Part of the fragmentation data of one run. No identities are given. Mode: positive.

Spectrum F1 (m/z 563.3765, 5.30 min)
```text
112.0843 = 1044
204.0511 = 943
212.1231 = 1010
228.1630 = 1027
235.1216 = 959
250.1788 = 1061
280.1057 = 1027
303.1208 = 1094
335.7404 = 1010
360.0794 = 1212
372.1712 = 959
377.0190 = 1094
380.0126 = 1246
423.6639 = 1044
451.1732 = 1094
458.2807 = 1179
498.9282 = 1128
563.3716 = 10000
```

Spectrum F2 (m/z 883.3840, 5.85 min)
```text
130.9995 = 1219
223.0544 = 950
284.0557 = 1074
368.1976 = 1467
386.7545 = 1053
451.9156 = 1074
453.1883 = 10000
453.3325 = 1095
453.4002 = 1281
454.1986 = 2500
455.2016 = 1281
548.1511 = 1198
598.8979 = 1405
641.2103 = 1074
642.4140 = 1260
653.1249 = 1033
715.6561 = 1343
759.0848 = 1157
```

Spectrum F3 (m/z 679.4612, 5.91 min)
```text
111.0748 = 865
132.9955 = 836
135.0044 = 850
218.0121 = 1100
256.2015 = 1115
322.9024 = 777
322.9877 = 983
354.3162 = 850
356.2309 = 762
395.2291 = 792
395.9012 = 777
420.0384 = 777
427.0013 = 806
436.8049 = 880
438.1188 = 821
453.8615 = 777
582.0297 = 880
679.4598 = 10000
```

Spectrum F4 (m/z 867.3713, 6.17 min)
```text
437.1943 = 452
453.1681 = 10000
454.1702 = 3127
455.1693 = 1384
456.1776 = 322
```

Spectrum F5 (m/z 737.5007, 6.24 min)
```text
130.9970 = 1354
136.0341 = 1333
164.0579 = 1333
325.1668 = 1208
365.3911 = 1312
366.2238 = 1208
423.3037 = 1250
437.1876 = 3354
437.2991 = 1166
438.9801 = 1188
540.8397 = 1395
545.1942 = 1312
572.8717 = 1125
583.2000 = 1375
605.8790 = 1166
619.2270 = 1125
715.5275 = 1146
737.4999 = 10000
```

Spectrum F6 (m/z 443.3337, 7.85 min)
```text
101.8849 = 1170
102.0937 = 1277
135.0505 = 1170
176.0667 = 1205
182.1215 = 905
194.9847 = 1082
207.2095 = 1099
233.1534 = 975
251.1575 = 940
269.3023 = 1028
307.2567 = 975
315.8745 = 958
319.2576 = 993
340.3088 = 1082
342.3325 = 1082
362.9405 = 1205
440.4117 = 1011
443.3338 = 10000
```

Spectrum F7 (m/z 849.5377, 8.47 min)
```text
192.8974 = 1058
231.1394 = 1750
271.1095 = 904
272.9095 = 942
332.9416 = 1058
353.2645 = 1904
356.6999 = 961
377.3048 = 904
377.9190 = 1212
415.2242 = 923
461.2218 = 1115
462.0419 = 1058
462.1701 = 981
485.1725 = 1154
500.6592 = 884
519.2642 = 10000
520.2639 = 4827
520.3448 = 1250
```

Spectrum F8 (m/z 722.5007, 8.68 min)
```text
83.0878 = 1217
84.0893 = 1161
256.9560 = 992
284.7057 = 1030
333.2680 = 1143
353.2503 = 1199
383.8665 = 1105
424.8594 = 1236
534.0514 = 1349
551.3387 = 1086
607.4001 = 1236
663.4528 = 1293
667.9764 = 1180
669.3951 = 1180
673.3098 = 1180
685.4360 = 10000
686.4378 = 1722
719.4771 = 1086
```

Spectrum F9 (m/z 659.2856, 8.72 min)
```text
142.9527 = 1259
171.0931 = 1282
176.0640 = 1376
203.0781 = 1818
255.1585 = 1702
305.1139 = 1376
439.2041 = 1865
445.1198 = 1469
479.6836 = 1353
495.2623 = 10000
500.8500 = 1515
526.1923 = 1259
551.3296 = 4172
552.2675 = 1399
607.3903 = 4895
608.3621 = 1353
639.3190 = 1422
659.2900 = 4521
```

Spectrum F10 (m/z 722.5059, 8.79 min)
```text
109.0995 = 776
133.0848 = 776
148.9590 = 801
251.1449 = 739
269.0284 = 739
340.1402 = 690
342.7667 = 726
439.2093 = 801
495.2666 = 1035
519.8868 = 936
578.5250 = 862
607.3875 = 1847
663.4611 = 837
664.4452 = 923
685.4349 = 10000
686.4382 = 1749
719.3560 = 776
720.4902 = 1096
```

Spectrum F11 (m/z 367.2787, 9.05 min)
```text
86.0970 = 6436
95.0835 = 6436
109.8564 = 10000
113.0547 = 4827
123.1147 = 7358
139.1515 = 5518
183.1916 = 6206
202.9022 = 5747
210.0432 = 4597
213.2620 = 5171
324.3252 = 8159
325.3240 = 5864
349.3225 = 8276
351.0784 = 5747
352.2303 = 5747
```

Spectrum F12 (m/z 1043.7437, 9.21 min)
```text
381.2979 = 1322
382.2984 = 677
383.2813 = 548
383.3563 = 443
386.3905 = 524
388.2527 = 516
528.2145 = 508
591.9314 = 524
685.1063 = 492
685.4362 = 10000
685.5382 = 1492
685.7621 = 452
686.0380 = 532
686.4379 = 5063
687.4470 = 1137
688.4539 = 524
691.0092 = 460
868.2713 = 484
```

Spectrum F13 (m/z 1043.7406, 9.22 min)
```text
324.8119 = 1063
378.2974 = 618
378.3186 = 1160
379.0673 = 597
379.2415 = 640
381.2300 = 586
381.2980 = 1117
383.1888 = 618
383.2201 = 607
383.2697 = 727
387.8375 = 781
553.8663 = 597
570.9175 = 684
663.8412 = 814
685.4328 = 10000
685.5098 = 803
686.4338 = 4165
687.4365 = 2776
```

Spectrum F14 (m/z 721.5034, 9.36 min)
```text
81.0724 = 559
311.0138 = 475
404.0546 = 475
413.2612 = 521
429.2299 = 490
495.2686 = 1348
495.3139 = 635
511.7593 = 505
551.3263 = 1439
552.3336 = 1003
553.3271 = 758
579.4561 = 536
607.3860 = 2673
608.3898 = 620
619.3995 = 505
663.4487 = 1432
664.4620 = 934
685.4354 = 10000
```

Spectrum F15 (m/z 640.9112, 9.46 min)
```text
87.0442 = 1904
132.1051 = 2007
177.1064 = 1974
186.1218 = 2354
200.1187 = 2354
203.1255 = 5192
229.1429 = 1974
261.1667 = 3600
280.1921 = 2493
283.2521 = 2077
284.8166 = 2387
305.0134 = 2284
353.1308 = 2007
386.7502 = 1939
399.2424 = 1904
533.3350 = 3150
617.9022 = 2042
640.9120 = 10000
```

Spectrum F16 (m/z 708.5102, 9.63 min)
```text
87.0442 = 786
302.1452 = 860
340.3160 = 1266
396.7673 = 884
458.1738 = 823
495.2610 = 2788
496.2685 = 2395
551.3271 = 6191
552.3315 = 2837
552.4449 = 848
559.8990 = 922
598.8918 = 798
607.3911 = 6646
608.3922 = 3870
609.3950 = 1462
663.4547 = 10000
664.4560 = 2629
665.4590 = 958
```

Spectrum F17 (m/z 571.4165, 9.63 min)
```text
69.0916 = 1053
89.0606 = 984
177.1141 = 1503
211.0992 = 1191
234.0892 = 1122
241.0443 = 1105
285.2961 = 967
286.3346 = 1002
311.2839 = 1469
311.3155 = 1157
347.1416 = 1019
432.1633 = 1002
445.1910 = 1036
459.2510 = 967
568.5592 = 1589
569.3083 = 2124
569.3748 = 1399
571.4163 = 10000
```

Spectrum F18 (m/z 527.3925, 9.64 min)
```text
163.0587 = 629
180.1068 = 723
184.8884 = 736
188.9091 = 817
210.8624 = 817
219.1756 = 643
250.1502 = 991
284.0853 = 643
285.2860 = 683
312.2914 = 629
347.1713 = 1768
362.7926 = 723
387.3013 = 629
430.4335 = 629
485.4260 = 696
524.4699 = 656
525.3297 = 643
527.3898 = 10000
```

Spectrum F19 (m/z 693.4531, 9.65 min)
```text
125.0945 = 606
133.0869 = 606
156.0730 = 561
194.0888 = 543
211.0935 = 977
437.2065 = 2089
437.2380 = 850
457.3567 = 678
484.3705 = 1094
498.3877 = 570
505.3469 = 2035
506.3600 = 977
515.7557 = 588
526.1825 = 633
538.2991 = 588
686.5316 = 597
691.4513 = 1230
693.4526 = 10000
```

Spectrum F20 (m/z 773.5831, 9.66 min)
```text
110.0774 = 791
111.0955 = 900
113.0759 = 709
117.0914 = 709
203.1770 = 996
219.1731 = 4229
288.1908 = 955
299.1014 = 750
311.2906 = 764
429.2872 = 723
465.3627 = 764
487.3062 = 723
507.3255 = 887
513.3837 = 887
515.3991 = 791
771.4696 = 778
771.7870 = 764
773.5845 = 10000
```

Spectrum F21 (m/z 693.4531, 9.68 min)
```text
86.0953 = 938
211.0935 = 1110
324.9409 = 859
375.2414 = 969
393.2589 = 812
407.2820 = 875
437.2152 = 1406
469.9503 = 1078
483.3759 = 1703
505.3437 = 2703
559.4760 = 875
579.5378 = 922
633.9509 = 812
689.4681 = 812
690.4213 = 1250
691.4488 = 1047
691.5272 = 1360
693.4545 = 10000
```

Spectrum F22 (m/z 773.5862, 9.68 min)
```text
87.0486 = 726
110.0754 = 693
115.0804 = 627
177.1154 = 704
180.0669 = 792
184.1795 = 682
219.1745 = 2200
220.1775 = 1177
222.1849 = 649
243.2841 = 627
249.1295 = 770
271.2664 = 671
292.1735 = 660
331.1518 = 605
359.1969 = 737
482.3694 = 704
715.4959 = 649
773.5871 = 10000
```

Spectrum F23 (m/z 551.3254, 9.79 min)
```text
80.0537 = 1125
136.0735 = 1061
154.0854 = 1029
162.1412 = 964
165.1138 = 916
174.1464 = 1190
258.1938 = 1061
279.1548 = 948
313.3640 = 868
315.2671 = 964
333.1844 = 916
391.2863 = 884
416.3265 = 1093
452.8113 = 900
481.2569 = 900
509.0248 = 1158
510.3892 = 1045
551.3228 = 10000
```

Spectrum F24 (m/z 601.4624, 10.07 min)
```text
146.9782 = 836
163.1067 = 836
170.0465 = 851
175.0207 = 1340
176.0637 = 994
228.1534 = 1057
266.1661 = 1025
270.2813 = 1136
298.2424 = 931
320.1420 = 836
360.7766 = 1025
459.3483 = 883
510.8552 = 867
515.7509 = 851
553.2620 = 1120
588.9111 = 915
599.3531 = 851
601.4609 = 10000
```

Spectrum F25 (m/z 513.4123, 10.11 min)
```text
118.0856 = 579
122.8616 = 506
163.1683 = 661
195.9217 = 527
206.7981 = 568
209.9662 = 620
235.1281 = 496
256.2669 = 1002
344.1526 = 671
361.3561 = 847
403.2211 = 558
405.9842 = 775
457.2758 = 537
510.0534 = 547
510.3217 = 640
510.8529 = 579
511.3777 = 609
513.4120 = 10000
```

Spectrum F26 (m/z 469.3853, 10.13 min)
```text
95.0917 = 589
102.0919 = 532
118.9057 = 434
132.1077 = 524
151.0117 = 466
173.0075 = 442
175.0320 = 515
177.0814 = 442
269.2344 = 458
269.8610 = 442
272.0567 = 450
282.0659 = 466
285.2868 = 565
355.0841 = 515
390.9021 = 548
467.3410 = 696
467.5388 = 565
469.3869 = 10000
```

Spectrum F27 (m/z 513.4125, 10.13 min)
```text
107.9669 = 652
114.0954 = 840
177.1264 = 818
177.1661 = 663
200.0250 = 609
256.2637 = 1449
280.8652 = 641
283.2607 = 1006
284.8236 = 641
290.1051 = 764
295.0253 = 852
338.8406 = 752
352.0601 = 652
457.3286 = 663
498.9533 = 719
509.8065 = 708
511.4090 = 1327
513.4120 = 10000
```

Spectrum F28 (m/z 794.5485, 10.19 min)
```text
99.0830 = 1061
117.0883 = 2102
118.0873 = 1307
131.1674 = 1099
132.9860 = 1401
184.9057 = 1080
185.1193 = 1345
227.1037 = 985
231.1570 = 1118
304.8253 = 985
309.1897 = 1042
386.7377 = 985
605.7947 = 1288
607.3810 = 2954
608.3907 = 1913
663.4496 = 10000
664.4576 = 5190
677.4777 = 1136
```

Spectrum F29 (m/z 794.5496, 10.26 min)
```text
101.0580 = 898
130.1582 = 2384
199.1318 = 729
203.1295 = 856
210.0553 = 1248
229.1702 = 771
284.1897 = 786
358.8096 = 1080
363.0356 = 743
378.1705 = 842
392.3377 = 842
411.1795 = 800
607.3917 = 2610
608.3893 = 1403
663.4536 = 10000
664.4587 = 4067
665.4656 = 1150
666.4602 = 771
```

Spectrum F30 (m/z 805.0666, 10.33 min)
```text
60.9679 = 2086
115.0780 = 3926
117.0911 = 10000
131.0354 = 2301
132.1017 = 1963
157.1601 = 1963
175.1309 = 3467
186.1186 = 4111
215.1444 = 2208
219.1723 = 1932
232.1311 = 1963
233.1695 = 2515
242.2832 = 1963
255.1517 = 1932
406.9885 = 1963
533.0767 = 2239
686.4480 = 2423
803.5262 = 3159
```

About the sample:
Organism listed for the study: Homo sapiens
Mass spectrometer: maXis
Preparation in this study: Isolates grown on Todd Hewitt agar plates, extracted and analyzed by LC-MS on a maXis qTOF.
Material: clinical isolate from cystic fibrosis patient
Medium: Todd Hewitt agar
Data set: CF Strains Todd Hewitt Agar
MassIVE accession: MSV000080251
